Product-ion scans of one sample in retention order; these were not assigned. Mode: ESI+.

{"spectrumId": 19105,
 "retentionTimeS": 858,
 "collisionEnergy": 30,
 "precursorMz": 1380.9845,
 "mzs": [374.1604, 540.1395, 577.5184, 578.5186, 608.1479],
 "intensities": [4, 5, 100, 5, 5]}

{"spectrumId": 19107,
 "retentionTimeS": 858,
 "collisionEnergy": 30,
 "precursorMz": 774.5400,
 "mzs": [86.0962, 184.0733],
 "intensities": [2, 100]}

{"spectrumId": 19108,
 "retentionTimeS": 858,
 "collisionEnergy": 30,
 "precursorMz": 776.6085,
 "mzs": [86.0963, 184.0733, 185.0765],
 "intensities": [3, 100, 14]}

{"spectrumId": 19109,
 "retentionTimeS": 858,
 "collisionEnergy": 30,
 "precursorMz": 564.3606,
 "mzs": [65.0808, 74.0966, 88.1120, 145.8286],
 "intensities": [71, 81, 100, 77]}

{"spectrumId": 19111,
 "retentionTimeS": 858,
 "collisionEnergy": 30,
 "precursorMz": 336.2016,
 "mzs": [239.1807, 246.8007, 251.0850],
 "intensities": [98, 100, 85]}

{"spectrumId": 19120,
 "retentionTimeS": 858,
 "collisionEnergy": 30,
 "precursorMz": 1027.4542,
 "mzs": [116.0703, 125.7502, 157.6709, 176.2673, 208.6990, 470.0266],
 "intensities": [100, 11, 12, 14, 11, 11]}

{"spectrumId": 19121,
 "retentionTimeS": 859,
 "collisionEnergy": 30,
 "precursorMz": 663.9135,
 "mzs": [383.1404, 439.2031, 440.2067, 495.2654, 496.2691, 551.3282, 552.3315, 607.3909, 608.3942],
 "intensities": [4, 25, 6, 100, 28, 59, 19, 23, 8]}

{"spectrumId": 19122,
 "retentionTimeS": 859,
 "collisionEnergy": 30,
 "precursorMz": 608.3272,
 "mzs": [327.0765, 383.1405, 384.1438, 439.2031, 440.2062, 495.2655, 496.2690, 497.2715, 551.3281, 552.3313],
 "intensities": [3, 15, 8, 39, 37, 76, 100, 2, 15, 30]}

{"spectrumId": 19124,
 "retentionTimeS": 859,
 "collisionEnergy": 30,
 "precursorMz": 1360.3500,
 "mzs": [412.7070, 419.7407, 747.4263],
 "intensities": [84, 82, 100]}

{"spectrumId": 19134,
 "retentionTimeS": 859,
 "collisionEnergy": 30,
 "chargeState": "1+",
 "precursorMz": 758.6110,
 "mzs": [97.0757, 118.8767, 119.9038, 184.0733, 185.0771, 220.1651, 234.0475, 250.2525, 251.2572, 264.8363, 480.9944, 591.5298],
 "intensities": [20, 7, 7, 100, 10, 7, 8, 15, 13, 8, 8, 10]}

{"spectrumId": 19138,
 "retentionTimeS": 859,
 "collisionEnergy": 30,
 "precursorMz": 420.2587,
 "mzs": [61.9548, 94.0819, 99.0436, 174.1859],
 "intensities": [78, 78, 100, 93]}

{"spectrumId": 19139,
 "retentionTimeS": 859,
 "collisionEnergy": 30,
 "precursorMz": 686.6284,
 "mzs": [113.0594, 155.1764, 170.2010, 396.4396, 603.0272],
 "intensities": [100, 47, 42, 50, 48]}

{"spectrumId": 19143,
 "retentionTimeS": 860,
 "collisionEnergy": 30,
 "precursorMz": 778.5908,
 "mzs": [86.0965, 116.1432, 125.0002, 184.0524, 184.0731, 185.0765, 186.0774, 361.6914],
 "intensities": [4, 16, 3, 5, 100, 30, 19, 3]}

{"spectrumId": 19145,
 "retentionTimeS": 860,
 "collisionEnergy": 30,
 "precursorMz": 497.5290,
 "mzs": [69.0462, 89.0593, 268.1314],
 "intensities": [81, 100, 95]}

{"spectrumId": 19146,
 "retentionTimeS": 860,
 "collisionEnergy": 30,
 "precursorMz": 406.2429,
 "mzs": [55.0997, 65.9534, 82.4444, 88.1123, 269.8638],
 "intensities": [97, 99, 89, 100, 100]}

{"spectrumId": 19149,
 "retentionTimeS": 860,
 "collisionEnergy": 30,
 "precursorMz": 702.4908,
 "mzs": [89.0596, 133.0861, 246.7877, 320.2770, 340.3225],
 "intensities": [100, 99, 40, 36, 92]}

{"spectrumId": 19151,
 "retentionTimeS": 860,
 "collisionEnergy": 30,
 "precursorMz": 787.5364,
 "mzs": [86.0965, 124.0872, 184.0731, 185.0762],
 "intensities": [4, 4, 100, 11]}

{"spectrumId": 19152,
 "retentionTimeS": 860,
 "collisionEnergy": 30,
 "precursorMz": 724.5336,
 "mzs": [137.8449, 496.2662, 498.8490, 609.4026],
 "intensities": [81, 100, 97, 96]}

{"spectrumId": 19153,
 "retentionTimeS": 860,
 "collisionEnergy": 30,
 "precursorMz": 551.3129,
 "mzs": [327.0780, 383.1404, 384.1429, 439.1265, 439.2030, 440.2066, 495.2652, 496.2698],
 "intensities": [8, 28, 2, 3, 67, 5, 100, 7]}

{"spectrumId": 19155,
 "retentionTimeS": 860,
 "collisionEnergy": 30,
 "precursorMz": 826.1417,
 "mzs": [102.1279, 184.0733, 185.0778, 222.0140, 362.8033, 761.8712, 778.0102],
 "intensities": [14, 100, 13, 30, 7, 7, 7]}

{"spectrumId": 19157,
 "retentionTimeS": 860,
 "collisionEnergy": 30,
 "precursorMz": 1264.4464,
 "mzs": [133.0761, 144.9773, 246.2746, 256.0916, 364.3121, 404.3341, 500.2199, 581.7360, 722.9600, 777.4962, 777.6786, 851.3672, 904.0512, 995.6096, 1015.5714, 1026.6842, 1178.8413, 1204.1266],
 "intensities": [80, 87, 79, 80, 78, 92, 84, 86, 86, 80, 84, 100, 80, 99, 88, 79, 83, 100]}

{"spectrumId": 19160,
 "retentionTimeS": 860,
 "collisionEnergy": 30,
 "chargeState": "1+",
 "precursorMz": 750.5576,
 "mzs": [88.1120],
 "intensities": [100]}

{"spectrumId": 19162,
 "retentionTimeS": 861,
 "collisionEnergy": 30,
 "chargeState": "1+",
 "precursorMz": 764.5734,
 "mzs": [102.1275],
 "intensities": [100]}

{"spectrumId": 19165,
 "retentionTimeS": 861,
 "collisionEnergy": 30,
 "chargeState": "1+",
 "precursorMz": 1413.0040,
 "mzs": [225.7177, 343.4474, 347.5166, 1365.2675],
 "intensities": [95, 86, 86, 100]}

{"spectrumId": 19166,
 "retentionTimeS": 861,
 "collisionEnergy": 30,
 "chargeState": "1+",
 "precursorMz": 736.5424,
 "mzs": [191.1063, 304.7392, 495.2675, 551.1064, 607.3941, 723.7860],
 "intensities": [75, 68, 100, 74, 92, 76]}

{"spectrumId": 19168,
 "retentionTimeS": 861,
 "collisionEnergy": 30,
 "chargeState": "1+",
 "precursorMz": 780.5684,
 "mzs": [86.0962, 118.1224],
 "intensities": [3, 100]}

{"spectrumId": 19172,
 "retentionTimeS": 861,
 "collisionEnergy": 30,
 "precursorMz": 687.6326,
 "mzs": [113.0594, 133.0857, 173.0806, 375.8122, 402.0880],
 "intensities": [100, 31, 34, 30, 30]}

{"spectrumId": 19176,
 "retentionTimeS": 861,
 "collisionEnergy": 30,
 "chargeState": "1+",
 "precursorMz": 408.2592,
 "mzs": [101.0594, 121.1013, 195.1219, 253.8722, 372.7042],
 "intensities": [100, 83, 87, 91, 90]}

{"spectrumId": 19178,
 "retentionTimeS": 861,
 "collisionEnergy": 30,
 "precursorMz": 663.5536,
 "mzs": [383.1404, 439.2030, 440.2063, 495.2653, 496.2690, 551.3280, 552.3314, 607.3907, 608.3937, 663.5532],
 "intensities": [4, 25, 2, 100, 12, 57, 9, 23, 4, 6]}

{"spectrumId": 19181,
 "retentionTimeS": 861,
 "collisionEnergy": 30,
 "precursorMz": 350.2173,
 "mzs": [69.5070, 94.1660],
 "intensities": [100, 88]}

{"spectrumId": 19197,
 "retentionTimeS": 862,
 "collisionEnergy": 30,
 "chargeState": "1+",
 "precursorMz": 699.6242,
 "mzs": [92.9539, 108.5056, 188.0547, 219.9331],
 "intensities": [96, 85, 100, 93]}

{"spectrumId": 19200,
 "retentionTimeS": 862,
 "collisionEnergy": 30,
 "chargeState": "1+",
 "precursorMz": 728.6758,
 "mzs": [88.1119, 157.8646, 587.5380],
 "intensities": [100, 4, 5]}

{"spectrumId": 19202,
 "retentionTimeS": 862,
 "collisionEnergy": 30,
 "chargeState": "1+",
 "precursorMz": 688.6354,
 "mzs": [89.0593, 133.0866, 177.1130, 455.2096, 492.7913],
 "intensities": [100, 46, 52, 37, 35]}

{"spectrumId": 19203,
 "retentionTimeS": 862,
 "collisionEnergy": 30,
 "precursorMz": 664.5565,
 "mzs": [383.1404, 384.1434, 439.2030, 440.2065, 495.2656, 496.2017, 496.2688, 497.2714, 551.3283, 552.3313, 553.3351, 607.3931, 608.3938, 609.3948],
 "intensities": [3, 3, 14, 22, 42, 2, 100, 8, 15, 66, 5, 3, 29, 2]}

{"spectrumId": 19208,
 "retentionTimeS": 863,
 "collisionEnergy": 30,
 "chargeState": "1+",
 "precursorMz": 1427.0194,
 "mzs": [263.5271, 325.5706, 485.3230, 797.6249, 841.1066],
 "intensities": [82, 86, 95, 87, 100]}

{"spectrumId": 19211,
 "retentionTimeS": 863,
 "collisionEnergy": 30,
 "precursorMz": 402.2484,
 "mzs": [70.9389, 88.1122, 102.1275, 292.3391],
 "intensities": [40, 100, 64, 46]}

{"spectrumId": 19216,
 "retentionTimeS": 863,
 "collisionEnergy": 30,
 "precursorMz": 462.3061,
 "mzs": [88.1120, 97.0646, 99.0437, 102.1278],
 "intensities": [100, 45, 33, 37]}

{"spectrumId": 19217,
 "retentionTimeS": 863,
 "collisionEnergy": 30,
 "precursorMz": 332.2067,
 "mzs": [88.1119, 93.9057, 115.0090, 152.0874, 246.2452],
 "intensities": [100, 47, 48, 47, 57]}

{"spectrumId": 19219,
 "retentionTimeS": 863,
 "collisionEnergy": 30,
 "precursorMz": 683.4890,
 "mzs": [79.7985, 85.8947, 98.5798, 102.4514, 147.4508, 333.6954],
 "intensities": [79, 100, 85, 81, 88, 98]}

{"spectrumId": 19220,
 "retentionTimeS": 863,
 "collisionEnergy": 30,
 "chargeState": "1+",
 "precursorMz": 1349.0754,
 "mzs": [415.8581, 686.4509, 705.2422, 962.1772],
 "intensities": [71, 100, 71, 81]}

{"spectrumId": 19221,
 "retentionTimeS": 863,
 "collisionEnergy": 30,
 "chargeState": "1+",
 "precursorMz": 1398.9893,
 "mzs": [175.6993, 342.7875],
 "intensities": [88, 100]}

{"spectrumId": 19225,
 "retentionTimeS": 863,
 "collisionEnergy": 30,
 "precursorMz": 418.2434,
 "mzs": [81.0600, 84.3459, 88.1120, 89.7993, 267.1558, 415.5822],
 "intensities": [28, 32, 100, 32, 35, 28]}

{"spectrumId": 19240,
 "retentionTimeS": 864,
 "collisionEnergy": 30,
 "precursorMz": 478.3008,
 "mzs": [52.8823, 59.0604, 88.1119, 126.5409, 130.5964, 145.6683, 152.3567, 305.0450],
 "intensities": [7, 8, 100, 7, 8, 7, 7, 7]}

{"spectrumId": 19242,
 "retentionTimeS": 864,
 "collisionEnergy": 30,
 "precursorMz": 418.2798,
 "mzs": [59.0606, 59.8284, 88.1120, 91.1948, 97.6410, 170.0436],
 "intensities": [40, 30, 100, 33, 28, 30]}

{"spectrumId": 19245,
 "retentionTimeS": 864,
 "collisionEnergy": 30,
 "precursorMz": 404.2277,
 "mzs": [61.2538, 88.1122, 107.7001, 129.2774],
 "intensities": [29, 100, 29, 35]}

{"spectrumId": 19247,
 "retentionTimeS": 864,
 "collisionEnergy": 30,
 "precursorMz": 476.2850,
 "mzs": [59.0601, 73.9854, 88.1120, 204.0203, 299.1291, 405.0191],
 "intensities": [54, 51, 100, 33, 38, 37]}

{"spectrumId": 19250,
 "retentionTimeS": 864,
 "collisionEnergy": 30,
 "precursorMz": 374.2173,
 "mzs": [51.9682, 73.1002, 88.1120, 273.9274],
 "intensities": [32, 30, 100, 36]}

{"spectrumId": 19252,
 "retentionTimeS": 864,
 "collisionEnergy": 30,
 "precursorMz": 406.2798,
 "mzs": [88.1119, 97.0648, 141.1497, 161.0579],
 "intensities": [100, 58, 44, 37]}

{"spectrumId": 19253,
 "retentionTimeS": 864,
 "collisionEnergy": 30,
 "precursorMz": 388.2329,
 "mzs": [59.2670, 77.7674, 88.1118, 131.1078, 163.7702, 164.8895],
 "intensities": [18, 14, 100, 17, 17, 16]}

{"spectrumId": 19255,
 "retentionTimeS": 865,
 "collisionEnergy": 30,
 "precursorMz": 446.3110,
 "mzs": [76.2312, 88.1119, 102.1274, 140.3186, 171.4421],
 "intensities": [14, 100, 13, 15, 14]}

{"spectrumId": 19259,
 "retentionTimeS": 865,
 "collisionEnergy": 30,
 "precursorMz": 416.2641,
 "mzs": [59.4293, 59.4504, 74.0379, 75.1399, 88.1119, 102.1275, 111.4388, 258.3987],
 "intensities": [22, 21, 21, 20, 100, 39, 19, 26]}

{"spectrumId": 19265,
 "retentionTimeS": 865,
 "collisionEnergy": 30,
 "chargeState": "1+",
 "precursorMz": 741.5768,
 "mzs": [95.0856, 123.1168, 135.1162, 142.9655, 164.0068, 225.2238, 272.2978, 570.5471, 571.5510],
 "intensities": [7, 3, 4, 3, 4, 3, 4, 100, 14]}

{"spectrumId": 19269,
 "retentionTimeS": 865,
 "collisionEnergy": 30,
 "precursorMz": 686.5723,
 "mzs": [113.0595, 138.9561, 173.0812, 277.9326],
 "intensities": [100, 25, 66, 25]}

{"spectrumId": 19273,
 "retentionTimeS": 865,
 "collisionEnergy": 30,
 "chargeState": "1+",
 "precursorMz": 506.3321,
 "mzs": [57.2807, 88.1120, 100.4101, 327.6133],
 "intensities": [26, 100, 23, 21]}

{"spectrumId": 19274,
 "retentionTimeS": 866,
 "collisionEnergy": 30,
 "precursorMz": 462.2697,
 "mzs": [88.1118, 91.9812, 93.8566, 102.1273, 214.9228],
 "intensities": [100, 30, 30, 32, 29]}

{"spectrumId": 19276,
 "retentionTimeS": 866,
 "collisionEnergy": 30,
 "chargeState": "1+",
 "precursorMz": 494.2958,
 "mzs": [59.0603, 102.1283, 199.7605, 289.0797, 409.3658],
 "intensities": [100, 54, 50, 49, 48]}

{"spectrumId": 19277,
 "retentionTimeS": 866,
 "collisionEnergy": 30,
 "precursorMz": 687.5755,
 "mzs": [89.0597, 105.9062, 113.0593, 297.2423, 454.1946],
 "intensities": [45, 36, 100, 68, 40]}

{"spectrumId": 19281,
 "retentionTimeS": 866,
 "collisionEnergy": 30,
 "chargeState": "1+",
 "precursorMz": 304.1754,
 "mzs": [112.7465, 117.4929, 121.2598, 182.8107, 224.1347],
 "intensities": [80, 93, 79, 91, 100]}

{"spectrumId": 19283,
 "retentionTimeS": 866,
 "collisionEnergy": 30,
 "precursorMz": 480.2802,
 "mzs": [59.0602, 88.1120, 98.9301, 133.9952, 237.9108],
 "intensities": [41, 100, 41, 38, 38]}

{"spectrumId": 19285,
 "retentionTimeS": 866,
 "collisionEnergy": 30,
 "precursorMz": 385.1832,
 "mzs": [88.1119, 97.0647, 109.0646, 219.0953],
 "intensities": [100, 57, 45, 42]}

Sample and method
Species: Caenorhabditis elegans
Instrument: Thermo Orbitrap ID-X Tribrid
Sample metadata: medium: NGM plates with OP50, 51 mM NaCl; time: day 1 adult; genotype: osm-8(dr170) mutant; method: positive mode lipidomics, C18; material: whole worms (day 1 adults); chromatography: Reversed phase; Thermo Accucore Vanquish C18+ UHPLC (100 x 2.1mm, 1.5um)
Data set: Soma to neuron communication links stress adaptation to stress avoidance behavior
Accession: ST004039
